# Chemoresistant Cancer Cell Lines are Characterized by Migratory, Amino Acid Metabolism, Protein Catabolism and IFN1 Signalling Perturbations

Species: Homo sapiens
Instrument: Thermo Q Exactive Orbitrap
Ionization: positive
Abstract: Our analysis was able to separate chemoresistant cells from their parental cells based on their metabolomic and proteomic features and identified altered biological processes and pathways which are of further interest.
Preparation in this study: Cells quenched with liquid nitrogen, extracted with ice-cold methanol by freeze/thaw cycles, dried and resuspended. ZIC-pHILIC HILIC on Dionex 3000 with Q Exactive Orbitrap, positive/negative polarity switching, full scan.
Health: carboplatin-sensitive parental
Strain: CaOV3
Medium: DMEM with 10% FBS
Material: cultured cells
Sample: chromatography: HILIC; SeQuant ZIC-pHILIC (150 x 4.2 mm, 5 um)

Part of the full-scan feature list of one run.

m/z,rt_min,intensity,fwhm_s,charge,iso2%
209.9785,15.82,9.1e6,14,-,-
126.0221,15.85,4.7e7,15,1,5
148.0040,15.85,3.0e7,13,1,-
169.9860,15.85,3.0e7,14,1,5
156.0769,15.87,1.3e8,62,1,-
159.9958,15.87,1.3e7,12,-,-
150.0139,15.88,2.1e7,12,-,-
106.0501,15.92,7.3e7,12,1,1
192.0326,15.99,1.4e8,17,1,4
146.0272,15.99,2.1e7,18,1,4
234.9179,15.99,1.1e7,26,-,-
214.0146,16.04,1.6e7,15,1,5
234.0771,16.07,2.1e7,44,-,-
164.9302,16.25,7.7e6,8,-,-
142.9482,16.28,1.7e7,10,-,-
148.0605,16.36,9.3e6,33,-,-
332.0951,16.37,2.7e7,10,1,3
308.0910,16.37,1.6e7,56,-,-
310.1131,16.39,8.6e7,11,1,2
212.0952,16.39,8.3e7,46,1,5
348.0690,16.42,1.6e7,10,1,7
132.1020,16.43,1.1e7,285,1,-
250.0509,16.72,3.5e7,94,-,-
584.0889,16.77,9.1e6,15,1,6
160.9015,16.83,9.7e6,54,-,-
309.1655,16.89,4.8e7,15,1,3
337.1714,16.92,4.6e8,15,1,2
223.0748,16.99,1.0e7,13,1,7
343.0536,17.22,1.3e8,12,1,8
305.0979,17.22,1.2e8,12,1,2
148.0605,17.22,1.2e7,12,1,-
491.2996,17.22,1.0e7,89,1,-
381.0096,17.23,1.1e7,12,1,18
178.8735,17.25,1.8e7,65,-,-
376.7877,17.26,7.7e6,56,-,-
276.8315,17.28,8.8e6,61,-,-
94.9298,17.31,3.2e7,75,-,-
176.8754,17.36,8.2e7,67,-,-
232.8417,17.36,7.6e6,57,-,-
613.1587,17.40,4.7e7,15,1,14
651.1149,17.40,1.4e7,15,1,17
307.0832,17.43,4.7e7,15,2,-
194.1025,17.67,3.3e7,35,1,-
176.0919,17.67,1.0e7,30,-,-
230.9902,18.78,1.8e7,6,1,6
210.0609,18.84,7.7e6,14,1,-
144.9822,18.89,2.2e8,166,1,45
235.9130,18.92,4.5e7,162,1,-
453.3436,18.92,4.2e7,302,-,-
324.8455,18.92,1.2e7,143,-,-
679.5108,18.92,1.0e7,295,-,-
103.9555,18.94,1.1e7,164,-,-
306.0931,18.95,7.8e6,13,1,-
454.3468,18.98,1.2e7,307,-,-
156.0768,19.03,2.7e7,68,1,-
250.0509,19.04,1.6e7,25,1,11
205.1548,19.04,1.3e7,23,-,-
237.9112,19.06,1.0e7,165,1,-
470.3702,19.06,8.3e6,303,-,-
233.9148,19.16,5.3e7,159,-,-
341.2624,19.16,8.8e6,180,2,-
227.1754,19.21,4.2e7,219,-,-
322.8472,19.21,9.6e6,136,-,-
118.0864,19.22,9.5e6,359,-,-
340.2593,19.42,8.6e7,216,2,-
373.2331,19.50,1.2e7,221,-,-
598.0682,19.71,8.9e6,13,1,4
309.1655,20.13,8.5e6,6,1,-
308.0909,20.16,1.8e7,16,1,5
360.0325,20.16,1.8e7,14,1,8
212.0952,20.17,1.1e8,56,1,4
344.0584,20.17,3.4e7,14,1,3
665.1282,20.20,4.2e7,11,1,7
367.1344,20.20,1.2e7,11,-,-
322.0765,20.22,4.2e8,8,1,3
660.1727,20.22,2.2e7,7,1,7
304.0661,20.22,1.6e7,8,1,3
339.1033,20.23,9.8e6,8,1,-
175.1442,20.31,4.3e7,13,1,-
265.1117,20.40,8.7e6,243,1,-
203.1504,20.42,1.0e8,17,-,-
204.1541,20.48,8.7e6,17,-,-
189.1599,20.63,8.6e7,12,1,1
246.1811,20.98,7.5e7,12,-,-
247.1849,21.03,8.8e6,12,-,-
133.0973,21.06,6.6e7,13,1,1
116.0708,21.06,3.3e7,13,1,1
115.0868,21.06,8.4e6,13,1,-
161.1285,21.26,1.9e7,15,1,1
251.1601,21.33,1.8e7,14,-,-
343.1445,21.67,9.6e6,58,2,-
293.2182,21.70,1.9e7,16,1,-
191.1027,21.71,1.7e7,15,1,-
147.1128,21.73,7.1e8,16,1,-
130.0864,21.73,1.5e8,16,1,-
219.1087,22.91,1.3e7,21,1,-
175.1190,22.93,6.5e8,26,1,-
189.1347,23.34,9.7e6,25,-,-
130.9666,27.03,1.4e7,9,1,51
233.9148,27.04,3.1e7,12,-,-
